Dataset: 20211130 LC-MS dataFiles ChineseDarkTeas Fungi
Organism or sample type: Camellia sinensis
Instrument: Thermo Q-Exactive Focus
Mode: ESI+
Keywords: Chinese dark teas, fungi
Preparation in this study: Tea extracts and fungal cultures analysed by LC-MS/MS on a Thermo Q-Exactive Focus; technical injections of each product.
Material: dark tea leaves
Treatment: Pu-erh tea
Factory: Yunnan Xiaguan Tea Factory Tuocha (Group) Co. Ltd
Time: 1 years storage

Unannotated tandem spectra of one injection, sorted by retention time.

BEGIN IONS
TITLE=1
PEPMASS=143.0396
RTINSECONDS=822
56.9652 30
60.9580 2
61.0074 4
70.0127 27
78.9973 3
79.0180 100
85.0760 4
88.0233 38
97.0078 10
100.1123 4
114.1153 13
120.0238 21
END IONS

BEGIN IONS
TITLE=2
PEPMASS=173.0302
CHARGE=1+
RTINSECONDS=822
80.9927 10
99.0033 27
100.1115 3
104.0090 10
122.0194 62
132.0037 27
147.1073 3
150.0143 100
165.8931 3
END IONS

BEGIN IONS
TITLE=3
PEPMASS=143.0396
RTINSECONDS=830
56.9652 32
60.9580 2
61.0074 5
70.0127 26
78.9971 3
79.0180 100
85.0761 4
88.0233 43
97.0078 11
100.1121 4
114.1153 14
120.0237 21
END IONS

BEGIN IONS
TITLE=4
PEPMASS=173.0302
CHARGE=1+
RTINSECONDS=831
80.9927 5
97.0078 7
99.0034 29
100.1122 2
104.0086 5
108.9881 2
122.0194 78
126.9984 3
132.0038 20
150.0144 100
173.0302 4
END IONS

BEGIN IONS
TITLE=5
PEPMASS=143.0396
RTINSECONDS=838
56.9652 31
61.0074 3
70.0127 27
78.9972 3
79.0180 100
85.0761 4
88.0233 40
97.0077 10
100.1123 3
114.1153 14
120.0237 22
END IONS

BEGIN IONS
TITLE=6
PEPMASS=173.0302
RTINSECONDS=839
78.9970 3
80.9926 5
97.0077 6
99.0034 32
104.0086 5
108.9881 2
122.0193 79
126.9981 3
132.0036 22
145.0352 2
150.0143 100
173.0302 5
END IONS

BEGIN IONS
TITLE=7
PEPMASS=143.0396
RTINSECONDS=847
56.9652 35
60.9868 2
61.0077 6
70.0127 35
78.9971 3
79.0180 100
85.0762 2
88.0233 44
97.0077 6
114.1154 10
120.0237 17
END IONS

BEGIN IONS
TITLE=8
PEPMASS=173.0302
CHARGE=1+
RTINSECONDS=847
78.9972 2
80.9927 5
97.0077 9
99.0034 30
100.1122 3
104.0085 6
122.0194 75
126.9982 4
132.0036 22
145.0350 2
150.0143 100
173.0303 5
END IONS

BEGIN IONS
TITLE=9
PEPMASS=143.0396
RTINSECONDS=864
56.9652 41
61.0075 3
70.0127 35
72.0808 2
78.9971 6
79.0180 100
85.0760 3
88.0232 44
97.0076 6
100.1122 3
114.1153 12
120.0238 25
END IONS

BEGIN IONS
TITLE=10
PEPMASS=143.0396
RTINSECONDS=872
56.9652 31
60.9580 2
61.0074 4
70.0127 28
78.9971 2
79.0180 100
85.0760 3
88.0233 41
97.0078 9
100.1121 3
114.1153 11
120.0237 19
END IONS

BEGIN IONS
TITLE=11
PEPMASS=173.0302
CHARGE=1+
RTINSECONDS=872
57.9481 2
80.9928 10
99.0033 24
104.0086 14
122.0194 69
132.0039 25
150.0142 100
END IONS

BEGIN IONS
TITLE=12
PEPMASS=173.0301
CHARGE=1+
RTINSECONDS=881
80.9928 12
97.0073 2
99.0034 32
100.0360 2
100.1116 3
104.0086 10
107.9502 2
122.0194 69
126.9984 2
127.8255 2
132.0038 24
150.0143 100
END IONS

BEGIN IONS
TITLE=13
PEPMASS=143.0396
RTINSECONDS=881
56.9652 34
60.9582 2
61.0077 5
70.0127 29
78.9973 4
79.0180 100
85.0759 2
88.0233 34
97.0077 4
114.1154 15
120.0237 20
END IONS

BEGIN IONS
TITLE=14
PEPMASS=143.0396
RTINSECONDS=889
56.9652 31
61.0073 5
70.0127 26
78.9971 2
79.0180 100
85.0761 3
88.0233 40
97.0078 7
100.1122 3
114.1153 12
120.0238 17
END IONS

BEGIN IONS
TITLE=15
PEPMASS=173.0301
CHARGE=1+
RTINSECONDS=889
60.9871 2
78.9975 4
80.9928 10
97.0072 3
99.0032 28
104.0084 10
122.0193 84
131.8233 2
132.0039 22
150.0143 100
END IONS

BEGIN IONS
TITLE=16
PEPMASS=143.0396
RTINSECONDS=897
56.9652 31
61.0074 5
70.0127 30
78.9971 2
79.0180 100
85.0761 4
88.0233 36
97.0077 8
100.1123 3
114.1153 11
120.0238 15
END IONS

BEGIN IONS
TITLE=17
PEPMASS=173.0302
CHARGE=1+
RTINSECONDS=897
78.9972 2
80.9927 5
97.0078 7
99.0034 30
100.1121 3
104.0088 5
122.0194 75
126.9982 2
132.0038 22
150.0143 100
173.0303 5
END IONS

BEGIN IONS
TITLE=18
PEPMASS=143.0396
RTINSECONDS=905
56.9652 32
61.0074 6
70.0127 31
79.0180 100
85.0761 3
88.0233 31
97.0078 6
100.1123 3
114.1153 11
120.0237 12
END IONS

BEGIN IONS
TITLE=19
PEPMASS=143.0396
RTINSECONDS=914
56.9652 30
61.0074 5
70.0127 29
79.0180 100
85.0761 3
88.0233 29
97.0078 5
100.1123 3
114.1153 10
120.0238 10
END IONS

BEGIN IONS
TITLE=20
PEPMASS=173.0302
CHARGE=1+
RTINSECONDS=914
78.9970 3
80.9928 4
97.0078 9
99.0034 30
100.1122 4
104.0087 6
122.0194 86
128.1433 2
132.0037 23
145.0358 2
150.0143 100
173.0303 5
END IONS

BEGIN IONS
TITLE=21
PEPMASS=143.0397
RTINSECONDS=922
56.9652 28
61.0075 5
70.0128 31
79.0180 100
85.0762 2
88.0233 29
97.0078 4
100.1121 3
114.1153 10
120.0237 7
END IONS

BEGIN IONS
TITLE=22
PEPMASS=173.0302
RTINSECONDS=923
78.9973 3
80.9926 5
97.0078 8
99.0034 27
100.1122 5
104.0087 7
122.0194 78
126.9983 3
132.0038 20
145.0354 2
150.0144 100
173.0303 6
END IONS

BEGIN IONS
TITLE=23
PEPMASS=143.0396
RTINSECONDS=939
56.9652 31
61.0074 6
70.0127 33
79.0180 100
88.0232 28
97.0077 3
100.1122 3
102.0340 2
114.1153 5
120.0237 5
END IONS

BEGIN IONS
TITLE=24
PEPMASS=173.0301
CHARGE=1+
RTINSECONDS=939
80.9928 4
97.0079 7
99.0034 31
100.1120 6
104.0085 7
122.0194 76
126.9981 4
128.1432 2
132.0036 18
145.0353 4
150.0143 100
173.0305 6
END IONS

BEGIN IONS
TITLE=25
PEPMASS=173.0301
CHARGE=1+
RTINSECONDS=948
80.9929 4
97.0077 8
99.0034 31
100.1121 5
104.0084 6
122.0194 78
126.9983 3
128.1434 4
132.0037 21
145.0349 3
150.0143 100
173.0303 6
END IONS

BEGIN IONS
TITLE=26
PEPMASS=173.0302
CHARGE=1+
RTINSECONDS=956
78.9971 3
80.9930 4
97.0076 9
99.0034 31
100.1122 7
104.0088 5
122.0194 81
126.9983 3
128.1436 3
132.0036 20
145.0352 3
150.0143 100
173.0309 7
END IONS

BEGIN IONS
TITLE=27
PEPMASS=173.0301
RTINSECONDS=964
71.9789 4
99.0033 26
99.9007 5
104.0081 4
122.0193 86
132.0039 25
150.0143 100
159.8322 4
167.0864 4
END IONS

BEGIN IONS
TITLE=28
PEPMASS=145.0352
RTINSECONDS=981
60.9867 7
62.9293 6
72.0093 2
78.9970 6
80.9929 2
81.0144 8
90.0197 5
97.0078 12
99.0033 3
100.1121 7
104.0086 6
121.9664 11
122.0194 100
145.0353 3
END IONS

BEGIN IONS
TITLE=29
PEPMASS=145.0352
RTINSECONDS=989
60.9579 3
62.9294 8
72.0092 3
78.9971 4
80.9930 3
81.0143 6
90.0197 3
97.0077 19
99.0033 8
100.1122 9
104.0085 4
121.9663 17
122.0193 100
145.0354 10
END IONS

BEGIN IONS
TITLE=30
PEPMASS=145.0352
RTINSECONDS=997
60.9870 3
62.9293 13
78.9969 4
80.9928 4
81.0145 4
90.0195 3
97.0078 11
100.1121 13
104.0085 5
105.0541 3
121.9662 22
122.0193 100
125.0614 3
145.0351 4
END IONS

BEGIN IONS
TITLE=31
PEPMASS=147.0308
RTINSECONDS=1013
64.9274 7
78.9971 2
97.0077 9
99.0034 4
106.0044 3
122.0193 3
123.9644 13
124.0150 100
142.0255 19
147.0309 13
END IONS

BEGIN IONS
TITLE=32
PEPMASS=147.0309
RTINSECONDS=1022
64.9275 11
78.9972 3
91.0544 2
97.0077 9
99.0036 4
100.9991 2
119.0855 5
122.0194 4
123.9645 20
124.0151 100
142.0257 20
147.0308 11
END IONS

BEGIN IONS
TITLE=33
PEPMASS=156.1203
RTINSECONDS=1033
59.0315 16
75.0262 7
77.0419 36
87.0623 4
93.0367 6
94.1005 3
99.8590 3
105.0732 100
133.1044 30
END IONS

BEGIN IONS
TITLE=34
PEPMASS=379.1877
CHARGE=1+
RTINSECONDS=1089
57.0702 10
134.9241 6
136.1128 8
320.7125 7
338.3419 70
347.9521 7
379.1873 100
END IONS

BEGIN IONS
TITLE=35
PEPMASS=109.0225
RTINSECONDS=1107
67.9962 3
70.9418 4
77.0010 25
81.0778 3
86.0066 100
95.0118 6
END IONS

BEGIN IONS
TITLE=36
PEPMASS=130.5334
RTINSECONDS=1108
68.9935 3
72.9372 3
77.9989 22
87.0042 100
90.9478 3
96.0095 6
113.9639 32
END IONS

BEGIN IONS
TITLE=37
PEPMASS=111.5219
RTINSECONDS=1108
51.9109 13
67.9903 19
88.0044 60
89.0021 100
97.0097 30
98.0074 29
100.0111 33
END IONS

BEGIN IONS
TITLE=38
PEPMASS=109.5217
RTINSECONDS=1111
65.9924 3
68.9937 3
72.9373 4
74.9978 11
77.9988 17
87.0042 100
90.9478 3
96.0094 9
END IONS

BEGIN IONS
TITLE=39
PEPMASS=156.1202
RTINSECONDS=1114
59.0316 12
75.0262 4
77.0418 30
87.0626 4
93.0368 3
105.0732 100
133.1043 26
137.1784 3
END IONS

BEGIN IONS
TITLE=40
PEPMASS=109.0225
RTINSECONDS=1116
67.0545 8
77.0012 24
82.0826 4
86.0065 100
88.9526 5
95.0116 16
END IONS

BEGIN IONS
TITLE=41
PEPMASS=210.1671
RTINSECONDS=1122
59.0315 34
61.0108 27
75.0262 26
77.0418 70
79.0211 28
81.0700 9
93.0367 49
95.0160 12
105.0732 63
117.0730 10
128.0891 9
145.1041 12
187.1515 100
210.1695 25
END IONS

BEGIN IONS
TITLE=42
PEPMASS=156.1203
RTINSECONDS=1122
59.0315 7
62.9900 5
75.0263 5
77.0418 43
81.0003 4
87.0625 6
93.0367 12
100.0579 4
105.0732 100
115.0939 6
121.0680 3
128.0891 11
133.1044 28
156.1207 5
END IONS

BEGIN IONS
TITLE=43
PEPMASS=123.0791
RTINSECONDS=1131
82.0527 100
123.0795 14
END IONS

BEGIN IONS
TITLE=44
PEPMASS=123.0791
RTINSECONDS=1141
81.0699 5
82.0527 100
123.0800 17
END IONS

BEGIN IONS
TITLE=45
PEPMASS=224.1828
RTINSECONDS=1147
59.0316 23
61.0108 15
73.0470 18
77.0419 33
91.0576 31
113.9637 16
114.9484 20
119.0888 82
132.9590 34
155.9749 49
156.9831 25
177.9566 27
200.9724 100
201.1670 41
END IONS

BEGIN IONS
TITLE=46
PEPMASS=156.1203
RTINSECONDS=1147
59.0315 6
62.9900 6
75.0261 3
77.0418 39
81.0005 4
87.0624 7
93.0368 13
100.0578 3
105.0732 100
115.0942 6
121.0681 3
128.0892 14
133.1044 29
156.1209 3
END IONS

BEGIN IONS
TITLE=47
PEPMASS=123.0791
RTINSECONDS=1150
82.0527 100
123.0803 20
END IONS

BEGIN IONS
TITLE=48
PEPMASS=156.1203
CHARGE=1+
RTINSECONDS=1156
59.0316 12
71.0092 3
75.0261 4
77.0418 29
87.0625 5
93.0366 6
105.0732 100
121.0681 3
128.0893 4
133.1044 25
END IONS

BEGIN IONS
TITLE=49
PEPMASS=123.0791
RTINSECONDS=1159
81.0700 11
82.0526 100
87.0190 7
123.0805 49
END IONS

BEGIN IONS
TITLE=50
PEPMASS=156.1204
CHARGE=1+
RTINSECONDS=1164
59.0316 11
75.0262 4
77.0418 28
87.0625 4
93.0369 5
98.0475 5
105.0732 100
128.0892 3
133.1044 22
END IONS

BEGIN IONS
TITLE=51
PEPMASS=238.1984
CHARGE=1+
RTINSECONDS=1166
59.0315 37
61.0107 10
63.9057 6
73.0470 28
75.0261 7
77.0419 24
91.0575 33
115.0938 7
115.9469 5
133.1045 100
137.9098 6
166.8985 6
215.1829 37
231.2586 6
END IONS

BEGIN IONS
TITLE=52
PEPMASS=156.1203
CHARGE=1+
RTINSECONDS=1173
59.0315 6
62.9901 4
75.0261 4
77.0418 37
81.0003 4
87.0626 6
93.0368 12
100.0578 3
105.0732 100
115.0943 5
121.0681 3
128.0891 13
133.1045 28
156.1210 4
END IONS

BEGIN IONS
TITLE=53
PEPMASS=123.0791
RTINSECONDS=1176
81.0699 2
82.0527 100
123.0803 15
END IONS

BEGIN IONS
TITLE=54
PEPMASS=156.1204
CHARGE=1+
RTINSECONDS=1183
59.0315 6
62.9899 5
75.0262 5
77.0418 40
87.0625 6
93.0368 13
98.0475 8
105.0732 100
110.0713 5
115.0943 5
128.0890 13
133.1045 27
139.0741 7
156.1213 5
END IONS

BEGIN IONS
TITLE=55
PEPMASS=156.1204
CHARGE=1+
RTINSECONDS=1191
59.0315 5
62.9900 6
77.0418 35
81.0005 4
87.0624 6
93.0368 13
98.0475 13
105.0732 100
110.0716 7
115.0937 5
128.0891 9
133.1045 28
139.0740 11
156.1203 4
END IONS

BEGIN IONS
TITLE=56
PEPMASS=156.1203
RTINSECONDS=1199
59.0315 6
62.9900 4
75.0262 3
77.0418 39
81.0004 4
87.0625 5
93.0369 12
98.0476 16
105.0732 100
110.0715 5
115.0945 6
128.0891 13
133.1045 26
139.0743 11
END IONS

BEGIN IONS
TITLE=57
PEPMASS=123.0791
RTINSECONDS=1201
80.0227 2
82.0526 100
123.0800 12
END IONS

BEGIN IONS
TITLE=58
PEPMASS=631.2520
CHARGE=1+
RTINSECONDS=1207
51.0509 4
161.0895 4
175.0917 4
507.1813 5
537.2262 7
555.2364 7
587.2620 17
613.2445 19
631.2524 100
END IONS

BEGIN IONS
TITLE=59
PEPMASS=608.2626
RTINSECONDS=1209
404.2016 2
405.2096 3
417.2116 2
445.2026 7
460.2259 2
473.1997 6
475.2147 2
487.2138 3
488.2217 6
503.2459 6
536.2438 7
548.2420 20
549.2495 32
608.2632 100
END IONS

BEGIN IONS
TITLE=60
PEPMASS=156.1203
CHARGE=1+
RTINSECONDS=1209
59.0316 15
62.9901 3
73.0839 4
75.0262 4
77.0418 37
87.0626 5
98.0475 44
105.0732 100
106.1148 4
128.0893 4
133.1046 32
136.9764 3
139.0741 34
END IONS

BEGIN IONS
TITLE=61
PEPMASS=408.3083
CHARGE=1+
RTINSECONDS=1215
53.9033 5
71.9653 6
81.0187 41
121.8531 8
221.1748 68
236.1609 27
250.1784 100
266.1720 30
344.2562 7
362.3015 10
406.2938 13
END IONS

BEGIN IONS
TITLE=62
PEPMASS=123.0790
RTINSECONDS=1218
57.9238 2
81.0700 5
82.0527 100
123.0803 18
END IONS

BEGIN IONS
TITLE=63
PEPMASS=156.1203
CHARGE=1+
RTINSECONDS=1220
59.0316 7
62.9901 3
75.0264 4
77.0419 34
87.0627 6
93.0369 5
98.0476 17
105.0732 100
133.1044 33
139.0744 14
END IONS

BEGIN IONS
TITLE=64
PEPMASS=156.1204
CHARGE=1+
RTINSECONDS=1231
57.0214 4
59.0314 9
59.0604 4
62.9900 6
69.0449 4
77.0417 32
87.0629 4
98.0476 26
105.0732 100
110.0715 7
128.0887 4
133.1044 38
139.0743 21
END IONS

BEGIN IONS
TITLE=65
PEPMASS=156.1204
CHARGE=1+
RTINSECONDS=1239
59.0315 5
62.9901 3
77.0419 38
87.0623 7
93.0368 12
98.0476 8
100.0580 3
105.0732 100
115.0941 5
121.0682 3
128.0892 11
133.1045 26
139.0743 7
156.1205 4
END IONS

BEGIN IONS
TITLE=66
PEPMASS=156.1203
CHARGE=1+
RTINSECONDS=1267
58.0663 3
59.0316 6
75.0260 5
77.0418 36
93.0366 5
98.0475 7
105.0732 100
114.8971 4
133.1041 26
139.0751 5
END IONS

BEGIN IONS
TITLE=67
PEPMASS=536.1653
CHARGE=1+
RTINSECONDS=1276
73.0469 54
91.0575 58
149.0454 22
167.0556 39
225.0430 15
266.9996 28
281.0521 15
283.0305 34
299.0618 100
344.9767 20
415.0373 31
503.1081 41
519.1389 36
536.1663 87
END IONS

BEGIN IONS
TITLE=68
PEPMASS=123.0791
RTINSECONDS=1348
51.7207 3
56.3785 2
75.6725 3
82.0527 100
91.0477 3
92.7558 3
95.4074 3
END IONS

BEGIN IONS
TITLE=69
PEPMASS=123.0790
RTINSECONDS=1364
56.9652 100
59.0064 7
61.0074 6
68.0117 10
70.0128 29
77.0170 7
79.0180 91
82.0139 5
82.0526 4
88.0233 31
91.0275 5
100.0245 15
118.0351 4
END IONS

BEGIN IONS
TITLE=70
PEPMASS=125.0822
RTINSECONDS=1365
50.9135 4
60.9580 47
61.0030 6
70.0080 4
72.0093 9
76.1007 4
81.0145 39
84.0114 8
84.0445 58
90.0199 25
102.0221 45
120.0323 7
125.0822 100
END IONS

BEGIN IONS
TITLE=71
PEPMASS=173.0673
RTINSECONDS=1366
58.9982 3
60.9869 2
80.9928 8
82.0139 42
99.0034 19
100.0245 100
100.1121 2
104.0088 7
118.0348 27
122.0195 45
123.0404 16
132.0035 15
141.0509 3
150.0144 56
END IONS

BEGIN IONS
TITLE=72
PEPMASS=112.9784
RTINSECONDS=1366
71.9521 21
78.0666 2
80.9956 10
90.0009 100
99.0061 51
108.0119 3
END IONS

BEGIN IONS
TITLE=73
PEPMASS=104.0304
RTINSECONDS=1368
60.9581 100
72.0091 8
81.0145 41
90.0198 18
END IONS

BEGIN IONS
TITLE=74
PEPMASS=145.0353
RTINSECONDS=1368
60.9581 4
60.9869 5
62.9294 26
78.9972 9
80.9927 3
81.0144 13
90.0198 6
97.0078 11
99.0034 4
103.9555 4
104.0088 6
121.9663 61
122.0194 100
145.0352 4
END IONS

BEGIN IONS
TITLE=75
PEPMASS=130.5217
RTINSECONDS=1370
67.9352 13
68.9934 3
72.9373 4
76.0016 6
77.9989 21
85.0070 42
85.9454 3
87.0042 100
90.9475 3
94.0122 4
96.0096 7
108.0229 4
113.9639 29
126.9721 19
END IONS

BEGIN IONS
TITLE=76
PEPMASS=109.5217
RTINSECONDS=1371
54.9335 3
65.9925 32
71.9404 9
74.9977 80
77.9990 17
84.0031 6
87.0042 100
90.9477 5
96.0094 5
98.0140 8
END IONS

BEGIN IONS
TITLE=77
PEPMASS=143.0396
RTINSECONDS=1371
56.9652 31
61.0074 5
70.0127 30
79.0180 100
88.0233 28
120.0238 3
END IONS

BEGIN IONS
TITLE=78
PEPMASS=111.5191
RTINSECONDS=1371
59.0403 5
60.9342 5
67.9903 8
79.9965 6
88.0044 96
89.0022 100
91.0055 8
97.0098 32
98.0073 51
100.0113 36
END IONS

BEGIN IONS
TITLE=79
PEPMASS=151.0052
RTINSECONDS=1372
68.9522 53
68.9824 34
82.0139 34
86.9928 49
100.0244 60
105.0032 36
110.0089 19
118.0351 7
128.0193 100
146.0300 24
END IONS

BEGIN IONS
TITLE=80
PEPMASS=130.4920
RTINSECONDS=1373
67.9350 6
68.9933 3
72.9372 4
77.9988 26
85.0070 15
87.0042 100
90.9476 3
96.0093 9
108.9584 2
113.9638 33
126.9720 6
END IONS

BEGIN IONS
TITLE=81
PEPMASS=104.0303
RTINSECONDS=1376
55.0378 2
58.0655 4
60.0811 5
60.9580 100
72.0090 19
81.0145 41
90.0197 20
97.0077 11
99.0042 2
END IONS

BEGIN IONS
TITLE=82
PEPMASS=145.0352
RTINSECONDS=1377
60.9869 7
62.9294 9
78.9971 9
80.9927 4
81.0144 4
97.0077 11
99.0033 5
104.0086 7
121.9663 21
122.0194 100
145.0352 4
END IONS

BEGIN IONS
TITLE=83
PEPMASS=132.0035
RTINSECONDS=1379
56.9120 4
72.9373 4
78.9992 6
87.0792 4
88.0044 100
89.0021 51
97.0097 39
98.0073 16
99.0032 18
100.0139 19
115.9645 39
116.9723 16
117.9596 9
122.0193 36
END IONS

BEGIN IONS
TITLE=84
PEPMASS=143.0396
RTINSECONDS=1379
56.9652 28
61.0074 5
70.0127 39
79.0180 100
88.0233 17
97.0077 3
102.0340 3
120.0237 4
END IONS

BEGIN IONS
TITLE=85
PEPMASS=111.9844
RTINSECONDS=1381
59.9306 3
70.9421 2
70.9581 5
79.9968 6
89.0021 100
98.0074 56
107.0128 3
END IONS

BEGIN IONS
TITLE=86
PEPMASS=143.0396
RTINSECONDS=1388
56.9652 31
61.0074 6
70.0127 37
79.0180 100
88.0233 22
97.0077 2
102.0339 3
120.0238 4
END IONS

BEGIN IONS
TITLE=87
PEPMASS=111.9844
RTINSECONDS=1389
59.9306 6
70.9580 7
70.9915 3
79.9967 12
88.9685 7
89.0020 100
98.0074 70
107.0127 3
END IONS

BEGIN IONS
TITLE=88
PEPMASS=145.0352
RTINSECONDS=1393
60.9868 5
62.9294 5
78.9972 8
80.9927 4
81.0144 3
97.0077 12
99.0035 5
104.0087 5
121.9664 11
122.0194 100
145.0353 4
END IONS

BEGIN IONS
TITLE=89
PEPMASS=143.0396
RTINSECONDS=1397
56.9652 31
61.0074 6
70.0127 36
79.0180 100
88.0233 21
102.0339 3
120.0237 3
END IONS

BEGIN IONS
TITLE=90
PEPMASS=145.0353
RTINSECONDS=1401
60.9869 4
62.9294 9
72.0092 3
78.9971 10
80.9930 4
81.0145 6
90.0199 3
97.0078 17
99.0033 7
104.0085 5
121.9662 18
122.0194 100
145.0353 6
END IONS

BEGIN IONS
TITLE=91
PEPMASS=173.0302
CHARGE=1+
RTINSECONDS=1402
78.9971 3
80.9927 5
89.9400 4
97.0077 8
99.0034 28
104.0086 5
122.0194 76
125.9611 4
132.0037 22
145.0355 5
148.9772 5
149.9801 6
150.0144 100
173.0302 10
END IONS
